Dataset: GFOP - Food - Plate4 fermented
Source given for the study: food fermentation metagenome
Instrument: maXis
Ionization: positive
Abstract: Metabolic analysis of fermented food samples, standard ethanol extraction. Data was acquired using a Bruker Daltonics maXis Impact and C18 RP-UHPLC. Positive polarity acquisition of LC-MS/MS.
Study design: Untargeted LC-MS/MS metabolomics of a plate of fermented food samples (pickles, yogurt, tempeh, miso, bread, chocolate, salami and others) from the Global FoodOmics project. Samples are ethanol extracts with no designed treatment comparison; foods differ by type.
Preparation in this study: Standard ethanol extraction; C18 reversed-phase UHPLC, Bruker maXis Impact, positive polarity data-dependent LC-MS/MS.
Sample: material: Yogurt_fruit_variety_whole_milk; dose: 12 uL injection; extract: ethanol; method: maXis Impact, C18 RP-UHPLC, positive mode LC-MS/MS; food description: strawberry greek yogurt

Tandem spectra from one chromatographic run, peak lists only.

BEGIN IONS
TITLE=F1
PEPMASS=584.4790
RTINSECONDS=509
372.2309 18
371.2311 71
365.1075 8
328.2119 5
327.2058 8
283.1752 5
239.1461 8
221.1425 9
195.1254 6
177.1145 39
134.0913 13
133.0873 100
89.0610 33
89.0391 8
END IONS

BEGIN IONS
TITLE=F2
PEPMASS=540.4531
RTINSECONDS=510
365.1093 51
328.2126 12
327.2062 61
283.1756 7
239.1521 7
221.1401 10
203.0597 6
178.1210 7
177.1146 42
134.0916 10
133.0869 100
89.0610 53
END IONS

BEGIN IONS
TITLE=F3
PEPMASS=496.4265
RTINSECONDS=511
494.5652 10
284.1897 17
283.1776 100
239.1526 16
177.1122 44
133.0867 84
89.0613 65
END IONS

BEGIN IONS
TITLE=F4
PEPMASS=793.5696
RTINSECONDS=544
793.5688 100
365.1078 5
END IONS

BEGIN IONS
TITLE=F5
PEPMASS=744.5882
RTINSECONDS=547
744.5859 100
365.1097 58
189.1487 18
177.1162 23
169.1964 21
145.1237 24
133.0857 19
117.0935 15
89.0610 36
END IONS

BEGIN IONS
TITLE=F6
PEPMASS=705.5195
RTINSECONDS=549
705.5173 100
366.1097 3
365.1090 16
END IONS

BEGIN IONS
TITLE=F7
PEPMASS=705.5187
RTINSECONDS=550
705.5177 100
366.1120 4
365.1090 21
END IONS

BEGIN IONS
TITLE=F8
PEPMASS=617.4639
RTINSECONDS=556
617.4653 95
558.0215 47
541.0151 4
540.0089 100
478.9906 4
477.9921 54
475.9920 25
457.9880 4
455.9919 23
416.9591 4
415.9772 12
413.9790 18
393.9746 12
373.9635 5
371.9729 5
353.9610 5
351.9609 8
349.9702 5
331.9554 15
329.9593 4
289.9403 5
287.9453 5
END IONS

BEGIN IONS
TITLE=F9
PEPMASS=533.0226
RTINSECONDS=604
367.1154 3
366.1117 12
365.1078 100
363.7898 4
282.2827 3
203.0558 11
185.0424 8
END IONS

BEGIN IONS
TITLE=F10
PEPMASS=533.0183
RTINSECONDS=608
426.7946 3
367.1093 3
366.1105 19
365.1078 100
365.0169 3
336.8011 4
203.0550 11
185.0435 7
END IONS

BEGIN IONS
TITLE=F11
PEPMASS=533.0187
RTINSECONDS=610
367.1100 3
366.1143 12
365.1088 100
365.0359 5
203.0531 13
185.0438 5
END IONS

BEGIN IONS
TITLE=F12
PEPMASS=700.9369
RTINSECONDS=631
367.1203 4
366.1091 13
365.1073 100
365.0511 4
203.0541 15
END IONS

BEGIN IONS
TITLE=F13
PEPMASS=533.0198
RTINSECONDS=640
531.3882 3
471.7927 2
426.7974 5
424.8118 3
367.1071 3
366.1122 17
365.1077 100
365.0088 2
336.8056 5
282.2842 3
203.0510 16
185.0422 7
END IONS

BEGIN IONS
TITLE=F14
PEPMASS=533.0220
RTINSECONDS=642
531.3779 2
367.1177 4
366.1112 19
365.1078 100
336.7990 2
282.2779 3
203.0540 11
185.0430 4
END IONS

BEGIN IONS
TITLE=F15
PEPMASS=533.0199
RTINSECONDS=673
531.4896 5
426.8026 2
381.8015 2
366.1120 15
365.1066 100
336.8075 2
203.0534 12
185.0420 6
END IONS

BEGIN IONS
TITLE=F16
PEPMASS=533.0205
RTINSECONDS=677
531.4873 3
489.8031 2
426.7982 2
381.8027 4
366.1115 11
365.1070 100
336.7977 2
203.0565 11
185.0440 5
END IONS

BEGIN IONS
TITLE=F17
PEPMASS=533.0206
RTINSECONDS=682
531.4854 2
531.3760 3
426.8020 3
381.8015 4
367.1168 4
366.1110 17
365.1082 100
336.8041 2
203.0547 14
185.0427 5
END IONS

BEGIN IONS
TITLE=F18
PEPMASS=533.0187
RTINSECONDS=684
531.3865 2
426.7974 3
381.8053 4
366.1097 12
365.1075 100
336.8069 3
203.0540 18
185.0466 3
END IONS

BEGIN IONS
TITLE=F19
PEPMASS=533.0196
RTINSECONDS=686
531.3928 2
381.8014 3
367.1124 2
366.1105 13
365.1088 100
365.0298 2
203.0545 20
185.0396 2
END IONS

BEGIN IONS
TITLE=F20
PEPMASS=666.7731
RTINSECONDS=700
666.7747 100
651.4321 9
380.2462 7
365.1086 72
END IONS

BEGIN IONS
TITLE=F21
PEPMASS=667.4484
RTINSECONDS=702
667.4510 100
651.7782 10
651.4426 5
622.0345 5
366.1022 6
365.1089 57
365.0493 5
END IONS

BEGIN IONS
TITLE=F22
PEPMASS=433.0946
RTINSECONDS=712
431.2939 3
367.1133 6
366.1129 16
365.1078 100
203.0541 20
185.0448 5
177.0170 4
END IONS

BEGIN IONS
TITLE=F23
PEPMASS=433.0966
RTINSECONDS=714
366.1141 12
365.1066 100
203.0533 27
185.0419 6
177.0134 4
135.0027 4
END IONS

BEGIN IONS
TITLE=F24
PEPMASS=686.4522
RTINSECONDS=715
686.4578 100
671.4592 4
671.1138 6
670.7963 3
533.3286 4
481.3126 3
423.2730 3
366.1094 4
365.1091 20
END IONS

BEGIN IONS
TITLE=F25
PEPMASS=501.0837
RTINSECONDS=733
367.1165 5
366.1095 20
365.1077 100
203.0540 24
END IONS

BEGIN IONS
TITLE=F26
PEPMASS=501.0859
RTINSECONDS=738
366.1093 16
365.1082 100
203.0522 14
185.0457 8
184.8896 5
135.0026 16
END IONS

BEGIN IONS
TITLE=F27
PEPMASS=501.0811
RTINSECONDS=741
366.1160 13
365.1088 100
203.0515 20
135.0000 8
END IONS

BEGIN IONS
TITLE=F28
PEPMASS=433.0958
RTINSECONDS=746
431.2932 4
366.1102 11
365.1073 100
203.0549 24
185.0449 6
185.0301 3
177.0139 3
158.9654 4
135.0022 3
END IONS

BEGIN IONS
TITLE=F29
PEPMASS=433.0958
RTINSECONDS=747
367.1110 4
366.1108 21
365.1087 100
203.0532 17
185.0414 7
177.0164 5
END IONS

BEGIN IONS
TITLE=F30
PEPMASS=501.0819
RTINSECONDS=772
367.1122 5
366.1087 14
365.1064 100
203.0549 13
135.0050 6
END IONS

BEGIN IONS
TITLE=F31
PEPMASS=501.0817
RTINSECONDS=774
367.1131 6
366.1106 19
365.1061 100
226.9504 5
203.0522 14
185.0423 8
158.9637 5
135.0025 6
END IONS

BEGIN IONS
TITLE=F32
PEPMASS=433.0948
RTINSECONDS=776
431.2915 4
367.1102 5
366.1137 17
365.1057 100
226.9519 4
203.0551 16
185.0458 6
177.0125 4
158.9599 4
135.0044 5
END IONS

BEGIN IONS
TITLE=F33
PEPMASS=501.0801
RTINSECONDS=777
366.1089 18
365.1064 100
203.0540 14
185.0431 9
158.9655 4
135.0041 8
132.9899 7
END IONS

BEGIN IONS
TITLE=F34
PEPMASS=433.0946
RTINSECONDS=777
367.1123 4
366.1094 14
365.1074 100
203.0531 28
185.0449 6
135.0048 5
END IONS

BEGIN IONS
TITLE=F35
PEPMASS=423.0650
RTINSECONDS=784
367.1159 3
366.1126 13
365.1052 100
365.0197 4
204.0544 4
203.0527 31
185.0418 14
END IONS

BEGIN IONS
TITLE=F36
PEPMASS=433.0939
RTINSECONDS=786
367.1085 4
366.1124 11
365.1060 100
267.0416 2
203.0533 21
185.0436 10
177.0084 2
END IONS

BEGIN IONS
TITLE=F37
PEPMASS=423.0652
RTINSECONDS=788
367.1174 3
366.1078 12
365.1058 100
204.0553 3
203.0528 36
185.0420 8
90.9782 3
END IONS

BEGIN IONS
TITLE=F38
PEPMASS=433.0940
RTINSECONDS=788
367.1097 2
366.1113 14
365.1063 100
267.0503 3
203.0531 19
185.0432 7
177.0123 3
158.9647 3
END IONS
